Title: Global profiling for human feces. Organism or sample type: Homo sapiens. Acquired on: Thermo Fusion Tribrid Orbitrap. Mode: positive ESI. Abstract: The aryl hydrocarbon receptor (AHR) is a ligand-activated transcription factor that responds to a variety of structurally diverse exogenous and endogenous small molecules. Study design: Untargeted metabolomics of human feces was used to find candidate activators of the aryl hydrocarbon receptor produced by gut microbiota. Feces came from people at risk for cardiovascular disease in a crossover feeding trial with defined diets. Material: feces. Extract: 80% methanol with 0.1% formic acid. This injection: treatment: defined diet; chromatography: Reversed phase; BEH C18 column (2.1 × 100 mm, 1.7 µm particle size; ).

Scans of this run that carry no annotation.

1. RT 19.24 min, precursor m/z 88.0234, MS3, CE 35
big peaks: [69.3944 80.0307]

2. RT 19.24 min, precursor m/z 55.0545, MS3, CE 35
big peaks: [50.3097 51.3136 52.1269 52.1341 53.4293]

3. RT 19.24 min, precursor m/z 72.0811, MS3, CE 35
big peaks: [55.0547 57.0573 72.0811]

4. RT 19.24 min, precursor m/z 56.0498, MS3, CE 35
big peaks: [56.0499]

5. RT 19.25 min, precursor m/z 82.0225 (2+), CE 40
big peaks: [56.9651 58.5049]
mid-size peaks: [67.5101]
small peaks: [61.0076 70.0128 79.0182]

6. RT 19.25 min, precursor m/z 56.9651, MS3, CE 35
big peaks: [56.9650]
small peaks: [51.9350]

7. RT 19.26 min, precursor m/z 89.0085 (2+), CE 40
big peaks: [65.9929 70.9423 71.9405 74.9977 112.9670 178.2846]
mid-size peaks: [54.9378 62.6417 72.0449 72.0811 77.5006 86.5062 92.8710 97.9529 111.9685]
small peaks: [56.9654 64.1160 70.2911]

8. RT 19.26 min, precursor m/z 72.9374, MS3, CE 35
big peaks: [55.9348 72.9375]

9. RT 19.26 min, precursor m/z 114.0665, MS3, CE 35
big peaks: [66.3601 67.2240]

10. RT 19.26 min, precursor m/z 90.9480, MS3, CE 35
big peaks: [54.7630 77.7588]

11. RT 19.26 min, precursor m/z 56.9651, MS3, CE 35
big peaks: [56.9650]
small peaks: [50.2268 51.1785 51.5974 52.1163 52.2123 53.2864 55.4016]

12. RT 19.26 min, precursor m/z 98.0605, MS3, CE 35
big peaks: [51.8493 56.3842 57.0565 61.9848 70.4998 76.3344]

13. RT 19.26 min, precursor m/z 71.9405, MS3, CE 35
big peaks: [51.8121 65.0545 71.9408]

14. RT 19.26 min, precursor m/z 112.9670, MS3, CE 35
big peaks: [65.0927 66.8455 71.9404 73.2130]

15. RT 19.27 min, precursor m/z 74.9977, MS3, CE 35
big peaks: [53.0811 54.2229 55.6185 56.4151 58.8128 60.4369 60.8840 64.2913 64.2985 64.5627 64.8704 65.8202 67.4832 70.3560 71.9402]

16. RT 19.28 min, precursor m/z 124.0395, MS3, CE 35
big peaks: [80.0499 124.0397]
mid-size peaks: [78.0343 96.0454]
small peaks: [73.4434]

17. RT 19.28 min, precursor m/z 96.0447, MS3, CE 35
big peaks: [96.0445]
mid-size peaks: [68.0499 78.0341]
small peaks: [91.7409]

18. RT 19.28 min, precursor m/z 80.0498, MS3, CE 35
big peaks: [80.0496]
mid-size peaks: [53.0389]
small peaks: [57.5134 65.5022]

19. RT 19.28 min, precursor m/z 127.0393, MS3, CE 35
big peaks: [127.0389]
mid-size peaks: [109.0281]
small peaks: [50.4106 60.3452 85.1561 121.6607]

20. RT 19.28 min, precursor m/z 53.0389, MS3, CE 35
big peaks: [51.0239 51.4823]

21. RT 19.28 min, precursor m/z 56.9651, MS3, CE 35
big peaks: [51.6290 51.6605 52.0642 52.1243 53.2293 53.8685 54.1236 56.9647]

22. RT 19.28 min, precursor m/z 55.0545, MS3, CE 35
big peaks: [50.0754 51.1596 51.3176 51.7108 51.7562 52.7940]

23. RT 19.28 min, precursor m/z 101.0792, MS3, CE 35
big peaks: [51.4979 51.9477 53.0899 53.9437 55.4871 57.4527 60.4622 63.7841 64.4048 67.4638 67.6791 72.1617 76.8867 77.1768 88.8690 91.0390 93.9725 95.7105]

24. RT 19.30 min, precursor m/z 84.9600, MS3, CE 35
big peaks: [56.9650]
mid-size peaks: [84.9599]

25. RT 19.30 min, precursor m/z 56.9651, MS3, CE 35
big peaks: [56.9650]
small peaks: [50.8122 50.9093 50.9742 51.2579 52.2019 53.2636 53.9570 54.8971]

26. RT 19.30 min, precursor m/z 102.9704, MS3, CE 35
big peaks: [74.7263]

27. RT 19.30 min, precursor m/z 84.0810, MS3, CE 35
big peaks: [56.0497 84.0811]
small peaks: [55.0544 67.0543 77.0901 82.0664]

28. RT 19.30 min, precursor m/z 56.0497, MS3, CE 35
big peaks: [50.4529 50.7734 50.8771 53.5521]

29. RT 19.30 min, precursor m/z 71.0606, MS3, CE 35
big peaks: [50.6964 55.0294 56.0372 71.0608]

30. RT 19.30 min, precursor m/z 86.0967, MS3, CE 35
big peaks: [70.4600 75.4980 83.9122]

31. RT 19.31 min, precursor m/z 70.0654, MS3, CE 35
big peaks: [70.0653]
small peaks: [52.9958 65.7558]

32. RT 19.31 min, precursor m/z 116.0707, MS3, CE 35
big peaks: [51.1239 52.1394 53.9039 60.7272 62.1038 69.7622 77.9371 87.8351 89.4905 91.1482 96.1836 99.1439 100.2828 103.3883 104.0724 108.4102 108.9450 110.7016]

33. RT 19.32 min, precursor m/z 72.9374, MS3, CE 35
big peaks: [55.9345 72.9374]
mid-size peaks: [61.0749]

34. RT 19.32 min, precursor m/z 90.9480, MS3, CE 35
big peaks: [72.9375 79.2407]

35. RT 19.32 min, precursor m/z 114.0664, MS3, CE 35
big peaks: [50.0179 53.4075 54.4341 57.2372 60.9303 61.1151 65.8449 66.3836 66.4293 66.9094 72.4699 74.1760 84.7276 89.0906 90.8494 95.3675 97.1787 111.1944]

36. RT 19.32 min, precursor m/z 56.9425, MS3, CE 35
big peaks: [55.9348 56.9425]

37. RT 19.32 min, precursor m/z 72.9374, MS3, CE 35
big peaks: [52.6560 72.9373]

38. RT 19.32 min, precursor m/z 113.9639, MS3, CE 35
big peaks: [71.7563 72.9375]

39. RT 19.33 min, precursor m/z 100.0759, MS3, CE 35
big peaks: [56.0497 100.0762]
small peaks: [57.5884 70.4794]

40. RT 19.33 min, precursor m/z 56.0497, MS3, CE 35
big peaks: [55.6422 56.0500]

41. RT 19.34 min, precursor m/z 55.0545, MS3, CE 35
big peaks: [53.9782 54.8394 55.3434]

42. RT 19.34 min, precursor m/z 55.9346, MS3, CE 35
big peaks: [55.9346]

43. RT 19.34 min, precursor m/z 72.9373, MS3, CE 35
big peaks: [55.9347 72.9372]
mid-size peaks: [60.1563]

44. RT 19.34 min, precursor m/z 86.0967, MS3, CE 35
big peaks: [56.2110 62.7647 86.0968]

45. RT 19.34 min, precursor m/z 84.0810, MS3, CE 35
big peaks: [50.2267 51.7795 61.5829 61.9045 62.3225 67.7928 68.5917 69.8620 71.9752 72.6770 75.2396 77.3442 77.7340 80.1216 80.4778 80.6708 80.8429 81.9291]

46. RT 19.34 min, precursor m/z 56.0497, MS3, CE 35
big peaks: [50.7826 50.8021 50.9896 51.1632 51.2946]

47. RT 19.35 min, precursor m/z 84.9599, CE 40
big peaks: [56.9651]
mid-size peaks: [84.9600]

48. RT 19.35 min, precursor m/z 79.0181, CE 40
big peaks: [56.9650 60.9270 63.9983 70.5103 75.6170 79.0217]

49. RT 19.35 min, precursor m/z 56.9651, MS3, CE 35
big peaks: [50.2018 50.4855 50.7039 51.1103 51.5489 51.8868 53.3959 56.9652]

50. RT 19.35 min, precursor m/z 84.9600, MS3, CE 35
big peaks: [50.6532 51.0936 51.4505 53.5173 60.8260 64.0082 68.1291 69.4453 70.8055 76.4102 76.9723 79.0304 79.4000]

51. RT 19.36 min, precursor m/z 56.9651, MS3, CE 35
big peaks: [56.9649]
small peaks: [50.6529 53.7625 53.8388]

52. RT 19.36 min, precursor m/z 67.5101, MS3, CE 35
big peaks: [51.3556 51.9365 54.4704 55.7816 58.0439 59.5702 62.0209 63.4756]

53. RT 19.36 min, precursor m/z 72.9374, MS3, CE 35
big peaks: [55.9348 72.9373]

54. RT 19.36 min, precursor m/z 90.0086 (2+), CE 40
big peaks: [72.9374 113.9639]
mid-size peaks: [55.9347 77.9990 87.0043 99.9483]
small peaks: [72.0810 108.9586 114.9663 131.9744 178.2776]

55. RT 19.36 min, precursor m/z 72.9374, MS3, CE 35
big peaks: [55.9347 72.9373]

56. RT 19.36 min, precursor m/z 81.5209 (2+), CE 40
big peaks: [56.9651 76.5154]
mid-size peaks: [67.5101 85.5207 88.0234]
small peaks: [79.0181 97.0286 99.5314]

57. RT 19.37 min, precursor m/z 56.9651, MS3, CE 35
big peaks: [56.9650]
small peaks: [51.8864 52.5930]

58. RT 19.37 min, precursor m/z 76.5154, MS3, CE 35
big peaks: [56.8511]

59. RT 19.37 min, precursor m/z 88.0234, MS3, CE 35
big peaks: [51.5794 58.7636 78.0735]

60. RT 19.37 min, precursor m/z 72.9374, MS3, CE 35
big peaks: [55.9346 72.9373]
small peaks: [60.6461]
